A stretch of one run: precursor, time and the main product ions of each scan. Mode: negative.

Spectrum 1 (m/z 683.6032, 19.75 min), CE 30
69.9958 (65%)
84.8798 (80%)
93.8606 (73%)
96.1152 (81%)
99.0025 (70%)
187.1593 (75%)
198.0314 (79%)
389.9504 (75%)
509.8064 (77%)
600.8524 (100%)

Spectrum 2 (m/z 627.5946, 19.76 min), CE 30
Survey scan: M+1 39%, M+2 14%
91.0210 (100%)
100.0592 (63%)
145.1380 (66%)
410.2088 (86%)
521.2404 (68%)
527.5315 (84%)
592.4977 (76%)

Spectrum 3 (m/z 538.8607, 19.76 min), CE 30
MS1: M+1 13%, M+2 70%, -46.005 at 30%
59.0127 (100%)
91.0210 (33%)
137.0641 (16%)
141.9141 (15%)
471.9312 (18%)
492.5244 (16%)
508.5181 (39%)
523.4565 (26%)

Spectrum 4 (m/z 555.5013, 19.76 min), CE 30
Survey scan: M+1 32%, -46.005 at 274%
91.0210 (45%)
93.0166 (65%)
95.9199 (6%)
143.1129 (5%)
413.8237 (5%)
415.1137 (5%)
415.4677 (5%)
435.7584 (6%)
463.4519 (31%)
507.4957 (7%)
535.4888 (10%)
539.4778 (6%)
555.4973 (100%)

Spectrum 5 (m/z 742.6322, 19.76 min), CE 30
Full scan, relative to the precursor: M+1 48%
61.9872 (100%)
76.9881 (6%)
102.9148 (5%)
153.9743 (5%)
224.7461 (7%)
370.3954 (6%)
525.9234 (6%)

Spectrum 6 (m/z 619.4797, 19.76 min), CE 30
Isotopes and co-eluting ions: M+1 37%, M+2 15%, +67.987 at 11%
128.0091 (17%)
150.9878 (16%)
210.8230 (59%)
210.8359 (100%)
253.9827 (13%)
324.3900 (12%)
394.1567 (13%)
551.5416 (22%)
553.3971 (14%)
586.2371 (15%)
607.9476 (16%)

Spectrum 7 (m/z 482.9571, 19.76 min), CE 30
51.9049 (35%)
59.0128 (100%)
62.0024 (28%)
75.0075 (33%)
85.0588 (33%)
91.0210 (98%)
132.1779 (32%)
142.9532 (32%)
142.9735 (28%)
203.1393 (34%)
452.4539 (49%)
467.3935 (44%)

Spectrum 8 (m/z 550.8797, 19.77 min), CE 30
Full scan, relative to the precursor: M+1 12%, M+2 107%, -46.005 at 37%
50.9993 (29%)
59.0127 (100%)
223.9365 (32%)
227.2699 (37%)
292.1402 (32%)
294.7170 (29%)
335.6722 (33%)
406.3376 (35%)
430.0084 (31%)

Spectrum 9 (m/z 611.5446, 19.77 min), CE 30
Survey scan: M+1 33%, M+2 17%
86.0604 (23%)
91.0209 (75%)
93.0168 (100%)
113.1496 (23%)
210.2524 (34%)
269.7450 (23%)
519.5137 (54%)
600.9253 (28%)

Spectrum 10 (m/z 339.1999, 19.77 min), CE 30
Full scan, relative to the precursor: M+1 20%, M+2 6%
102.9768 (2%)
126.9051 (2%)
128.0093 (2%)
142.8714 (2%)
339.1999 (100%)

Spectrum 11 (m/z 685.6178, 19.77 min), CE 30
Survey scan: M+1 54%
111.1370 (93%)
115.1065 (79%)
127.1258 (91%)
352.9016 (81%)
371.1420 (100%)
446.0479 (94%)

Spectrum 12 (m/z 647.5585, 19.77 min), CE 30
50.9046 (54%)
59.0126 (90%)
61.9872 (75%)
106.9112 (60%)
150.0993 (57%)
150.9880 (100%)
280.0732 (63%)
306.1700 (70%)
579.5694 (89%)

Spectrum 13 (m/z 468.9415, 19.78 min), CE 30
58.0691 (39%)
59.0128 (100%)
75.1086 (51%)
80.9531 (48%)
91.0209 (46%)
101.9633 (41%)
168.9322 (43%)
177.0221 (44%)
178.7815 (40%)
407.4909 (48%)
424.4255 (88%)
453.3793 (67%)
459.6746 (45%)

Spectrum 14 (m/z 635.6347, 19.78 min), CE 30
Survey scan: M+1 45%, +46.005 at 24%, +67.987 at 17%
53.0737 (9%)
59.0127 (100%)
61.9873 (17%)
71.0064 (8%)
91.0209 (23%)
139.0095 (11%)
525.5531 (11%)
567.5374 (14%)
591.6073 (25%)
605.6219 (17%)
635.6344 (61%)

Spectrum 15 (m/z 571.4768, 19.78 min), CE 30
50.0442 (96%)
50.9355 (86%)
62.0001 (90%)
198.9425 (96%)
439.0282 (91%)
452.8618 (98%)
454.1463 (100%)

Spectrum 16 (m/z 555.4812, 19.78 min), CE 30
59.9462 (10%)
61.9869 (12%)
91.0210 (61%)
93.0166 (100%)
205.7641 (10%)
252.0663 (10%)
463.4514 (75%)
522.2960 (10%)
535.4941 (22%)
539.4808 (12%)

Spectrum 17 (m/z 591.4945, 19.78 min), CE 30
59.0127 (73%)
64.0692 (32%)
64.9084 (37%)
122.8369 (38%)
351.1858 (35%)
392.7170 (40%)
438.0560 (41%)
471.7785 (47%)
523.5082 (100%)

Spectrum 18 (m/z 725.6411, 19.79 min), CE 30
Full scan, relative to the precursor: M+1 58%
102.0274 (8%)
148.0307 (8%)
194.9917 (8%)
210.9350 (100%)
268.1543 (8%)
309.8333 (8%)
482.3902 (10%)

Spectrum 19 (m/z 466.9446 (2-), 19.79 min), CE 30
78.5900 (8%)
87.0439 (19%)
89.9321 (8%)
100.9908 (8%)
102.1997 (8%)
113.5393 (8%)
127.4378 (8%)
153.5028 (8%)
158.0741 (8%)
176.0915 (8%)
183.7236 (8%)
210.8949 (100%)
237.8037 (10%)
242.8393 (8%)
245.7030 (8%)
297.8343 (8%)
302.0482 (8%)
302.5951 (29%)
316.7459 (8%)
421.4417 (8%)
423.4211 (75%)
437.4366 (63%)
812.0964 (9%)

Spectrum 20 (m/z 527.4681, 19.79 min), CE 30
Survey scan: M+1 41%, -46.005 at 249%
51.9612 (3%)
68.0819 (3%)
72.0816 (3%)
91.0209 (20%)
93.0167 (48%)
169.9650 (3%)
172.9959 (3%)
187.1926 (3%)
211.0055 (13%)
211.0185 (23%)
231.2091 (3%)
234.8678 (3%)
254.1481 (3%)
317.8787 (3%)
435.4198 (15%)
472.7059 (3%)
507.4621 (15%)
511.4469 (3%)
527.4664 (100%)

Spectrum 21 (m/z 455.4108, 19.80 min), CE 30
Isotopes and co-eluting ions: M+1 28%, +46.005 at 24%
53.9299 (6%)
59.0128 (9%)
59.0403 (7%)
88.1094 (6%)
91.0209 (9%)
186.1768 (7%)
414.0031 (6%)
439.3626 (10%)
455.4104 (100%)

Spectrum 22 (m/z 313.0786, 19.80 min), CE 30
59.0127 (13%)
59.9293 (7%)
86.8690 (8%)
91.0209 (100%)
95.1130 (7%)
99.0369 (7%)
141.1643 (7%)
280.9176 (12%)
288.0508 (7%)

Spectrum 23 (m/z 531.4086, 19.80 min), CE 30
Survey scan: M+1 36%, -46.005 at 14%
133.0614 (97%)
230.1186 (99%)
336.3006 (85%)
496.1662 (100%)

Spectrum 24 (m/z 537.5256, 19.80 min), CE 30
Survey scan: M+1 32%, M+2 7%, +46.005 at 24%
59.0128 (100%)
91.0210 (20%)
98.1315 (7%)
102.0125 (8%)
129.9751 (8%)
173.0165 (7%)
216.9663 (7%)
226.7894 (10%)
319.9881 (9%)
491.8440 (8%)
507.5148 (43%)
537.5256 (99%)

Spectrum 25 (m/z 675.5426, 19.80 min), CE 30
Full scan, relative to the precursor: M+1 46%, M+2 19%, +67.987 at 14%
128.0093 (54%)
128.9699 (49%)
149.1912 (38%)
150.9877 (100%)
212.9239 (43%)
263.8234 (46%)
267.3168 (42%)
287.0897 (39%)

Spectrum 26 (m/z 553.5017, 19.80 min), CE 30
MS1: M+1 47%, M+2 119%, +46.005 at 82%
91.0210 (92%)
93.0001 (9%)
210.2354 (32%)
210.2478 (100%)
370.4068 (8%)
458.1969 (7%)
461.4380 (9%)
537.4714 (65%)

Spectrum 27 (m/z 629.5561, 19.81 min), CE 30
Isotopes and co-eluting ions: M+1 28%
50.0293 (13%)
86.9421 (13%)
136.8265 (14%)
162.1722 (13%)
178.9769 (14%)
184.8548 (17%)
210.1952 (14%)
210.2133 (17%)
210.2319 (100%)
210.2506 (46%)
210.2682 (23%)
217.1437 (14%)
237.9699 (16%)
420.0549 (15%)
448.0270 (17%)
471.2252 (16%)
554.8119 (15%)
587.7801 (16%)
612.6464 (15%)

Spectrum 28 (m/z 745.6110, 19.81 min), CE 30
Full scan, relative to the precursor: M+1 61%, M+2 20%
53.0689 (36%)
61.9872 (54%)
67.9849 (35%)
101.0661 (43%)
112.9845 (63%)
128.0092 (43%)
251.7395 (43%)
261.8940 (35%)
294.8603 (41%)
337.9920 (41%)
359.7983 (38%)
699.6008 (100%)
703.5879 (44%)

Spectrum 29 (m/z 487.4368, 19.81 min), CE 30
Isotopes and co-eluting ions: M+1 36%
50.9021 (91%)
51.9093 (77%)
64.9231 (82%)
73.9712 (95%)
101.0212 (81%)
266.1517 (100%)
305.2431 (99%)
351.6626 (83%)
454.7718 (90%)

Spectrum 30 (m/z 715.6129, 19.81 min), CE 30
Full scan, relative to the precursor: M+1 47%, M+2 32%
61.9618 (77%)
89.9268 (90%)
92.9970 (79%)
125.8510 (75%)
144.8181 (74%)
146.8344 (88%)
216.7886 (91%)
279.7810 (85%)
286.9538 (86%)
292.7900 (73%)
467.3052 (95%)
550.4794 (92%)
673.7225 (100%)

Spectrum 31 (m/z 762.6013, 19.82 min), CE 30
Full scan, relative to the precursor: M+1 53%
61.9872 (100%)

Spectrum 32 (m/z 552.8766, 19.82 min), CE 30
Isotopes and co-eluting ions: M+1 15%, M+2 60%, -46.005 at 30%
59.0128 (65%)
60.0768 (19%)
91.0208 (100%)
99.8825 (19%)
138.0409 (19%)
232.7926 (20%)
242.9976 (24%)
278.3374 (21%)
311.3606 (20%)
537.4708 (78%)

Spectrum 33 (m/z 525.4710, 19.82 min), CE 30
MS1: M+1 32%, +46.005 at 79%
59.0127 (17%)
91.0210 (99%)
93.0002 (11%)
129.9812 (8%)
361.7288 (9%)
509.4399 (100%)

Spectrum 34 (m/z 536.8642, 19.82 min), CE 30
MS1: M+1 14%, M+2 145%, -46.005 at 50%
59.0127 (100%)
62.0507 (18%)
88.0521 (19%)
93.0261 (18%)
167.1152 (22%)
207.1943 (18%)
214.0485 (19%)
215.9681 (18%)
244.1308 (22%)
276.2139 (22%)
373.9594 (21%)
500.5455 (23%)
507.5139 (47%)

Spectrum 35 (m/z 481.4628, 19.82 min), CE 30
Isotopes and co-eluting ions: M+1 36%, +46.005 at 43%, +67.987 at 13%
59.0127 (100%)
70.9004 (3%)
79.8982 (4%)
81.9664 (3%)
84.9676 (3%)
166.0333 (3%)
227.7394 (3%)
399.2718 (4%)
409.3120 (10%)
415.4186 (4%)
435.4586 (8%)
451.4525 (44%)
456.8087 (3%)
481.4626 (84%)

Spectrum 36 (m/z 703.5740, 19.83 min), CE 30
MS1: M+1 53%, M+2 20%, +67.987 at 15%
59.0127 (32%)
61.9873 (32%)
69.9727 (30%)
92.1024 (26%)
135.9983 (27%)
150.9879 (100%)
258.7078 (33%)
461.3406 (34%)
675.8361 (32%)

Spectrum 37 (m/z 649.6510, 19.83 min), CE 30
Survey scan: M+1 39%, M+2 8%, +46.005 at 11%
59.0127 (100%)
91.0211 (22%)
225.1463 (10%)
244.2644 (9%)
251.7443 (9%)
284.9424 (8%)
370.8583 (8%)
519.2792 (9%)
564.1518 (10%)
619.6415 (33%)
639.0630 (10%)
649.6512 (35%)

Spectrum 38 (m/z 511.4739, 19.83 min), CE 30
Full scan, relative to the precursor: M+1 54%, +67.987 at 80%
54.0545 (6%)
66.9305 (8%)
72.9920 (14%)
75.0077 (10%)
78.1032 (9%)
91.0210 (33%)
104.0063 (7%)
163.9594 (7%)
171.8414 (7%)
239.7462 (7%)
348.8816 (8%)
487.8568 (8%)
495.4232 (28%)
511.4724 (100%)

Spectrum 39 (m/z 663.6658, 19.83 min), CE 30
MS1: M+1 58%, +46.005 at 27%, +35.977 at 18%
54.9791 (13%)
59.0128 (100%)
59.0142 (15%)
61.9427 (13%)
69.0925 (16%)
91.0210 (28%)
96.0736 (13%)
162.1180 (16%)
303.0839 (18%)
315.7958 (15%)
345.8586 (17%)
366.2547 (17%)
369.2882 (19%)
482.3169 (14%)
619.6385 (31%)
663.6666 (66%)

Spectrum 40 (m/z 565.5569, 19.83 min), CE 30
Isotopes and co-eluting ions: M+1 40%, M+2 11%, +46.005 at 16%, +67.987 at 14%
59.0127 (100%)
61.9883 (7%)
72.9346 (7%)
91.0209 (17%)
129.9334 (7%)
178.1532 (7%)
190.8838 (9%)
197.8014 (7%)
221.1766 (8%)
243.1477 (7%)
359.3368 (8%)
373.8505 (8%)
402.8004 (8%)
440.3097 (7%)
481.4080 (11%)
517.4661 (7%)
535.5453 (33%)
565.5556 (99%)

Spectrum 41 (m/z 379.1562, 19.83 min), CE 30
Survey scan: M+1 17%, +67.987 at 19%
61.0091 (4%)
76.9561 (3%)
149.1251 (4%)
174.9554 (42%)
239.0109 (3%)
311.1686 (100%)
333.3797 (4%)

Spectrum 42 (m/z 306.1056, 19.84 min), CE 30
59.9582 (6%)
61.9872 (100%)
78.0346 (6%)
79.9732 (7%)
89.1171 (7%)
102.9557 (14%)
128.0094 (7%)
259.7236 (6%)
259.9648 (7%)

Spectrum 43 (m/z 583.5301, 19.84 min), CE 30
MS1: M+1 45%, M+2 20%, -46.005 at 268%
77.9426 (6%)
91.0211 (32%)
93.0165 (47%)
262.9708 (6%)
263.2165 (7%)
455.2583 (7%)
491.4842 (21%)
563.5204 (7%)
583.5287 (100%)

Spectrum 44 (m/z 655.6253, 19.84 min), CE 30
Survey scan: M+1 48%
53.0057 (79%)
66.9607 (100%)
71.0726 (76%)
115.0680 (79%)
116.9572 (78%)
117.0863 (80%)

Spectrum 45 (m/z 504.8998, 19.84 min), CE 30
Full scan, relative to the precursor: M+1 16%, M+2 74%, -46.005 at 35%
128.0090 (21%)
142.1435 (15%)
213.0971 (20%)
213.1069 (100%)
251.0302 (16%)
298.2162 (15%)
301.1929 (15%)
346.7512 (14%)
428.6613 (17%)

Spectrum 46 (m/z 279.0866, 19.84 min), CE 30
115.0501 (2%)
128.0092 (100%)
168.9552 (2%)
215.1145 (6%)
232.9240 (8%)
243.1095 (4%)

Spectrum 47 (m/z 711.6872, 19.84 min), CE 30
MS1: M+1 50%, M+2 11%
55.9188 (87%)
55.9641 (98%)
76.9167 (90%)
133.9804 (89%)
158.0780 (95%)
175.0587 (86%)
229.0649 (94%)
480.5354 (96%)
498.4911 (98%)
549.4422 (100%)
685.1331 (98%)

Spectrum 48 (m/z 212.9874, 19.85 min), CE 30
61.9872 (3%)
118.9231 (3%)
128.0092 (100%)
168.9888 (7%)

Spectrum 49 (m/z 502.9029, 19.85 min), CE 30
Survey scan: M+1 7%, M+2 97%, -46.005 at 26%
52.9932 (100%)
60.9149 (81%)
64.9309 (78%)
72.8890 (80%)
126.9973 (100%)
133.8288 (89%)
221.0008 (84%)
433.1851 (89%)

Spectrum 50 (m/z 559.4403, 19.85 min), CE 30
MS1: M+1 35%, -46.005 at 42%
50.0143 (62%)
68.0711 (63%)
149.1510 (66%)
150.9879 (100%)
366.1764 (64%)
383.9559 (77%)
437.2567 (78%)

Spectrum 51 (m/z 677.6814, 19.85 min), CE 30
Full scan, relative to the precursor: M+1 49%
52.9308 (5%)
59.0127 (37%)
60.0618 (6%)
61.8962 (5%)
91.0210 (12%)
128.0093 (6%)
159.0097 (6%)
177.0500 (5%)
210.2466 (100%)
237.8287 (5%)
333.8770 (5%)
345.3930 (6%)
363.3519 (6%)
382.1764 (6%)
413.7914 (6%)
541.7210 (7%)
577.2519 (6%)
603.9508 (7%)
632.6284 (6%)
647.6733 (10%)
677.6787 (11%)

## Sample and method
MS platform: Thermo Q Exactive HF-X Orbitrap
Study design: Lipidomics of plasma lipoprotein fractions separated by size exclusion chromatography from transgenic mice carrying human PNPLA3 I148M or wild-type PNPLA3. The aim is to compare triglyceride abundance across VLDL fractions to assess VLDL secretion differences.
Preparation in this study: Plasma fractionated by FPLC (Superose 6); lipids extracted with MTBE/methanol/water with SPLASH internal standard; reversed-phase C30 LC-MS, Q Exactive HF-X, polarity switching, 200-1400 m/z.
Method: reversed phase C30, polarity switching
Run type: pooled QC
Sample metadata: material: Blood (plasma); sample source: Plasma VLDL Fraction
Title: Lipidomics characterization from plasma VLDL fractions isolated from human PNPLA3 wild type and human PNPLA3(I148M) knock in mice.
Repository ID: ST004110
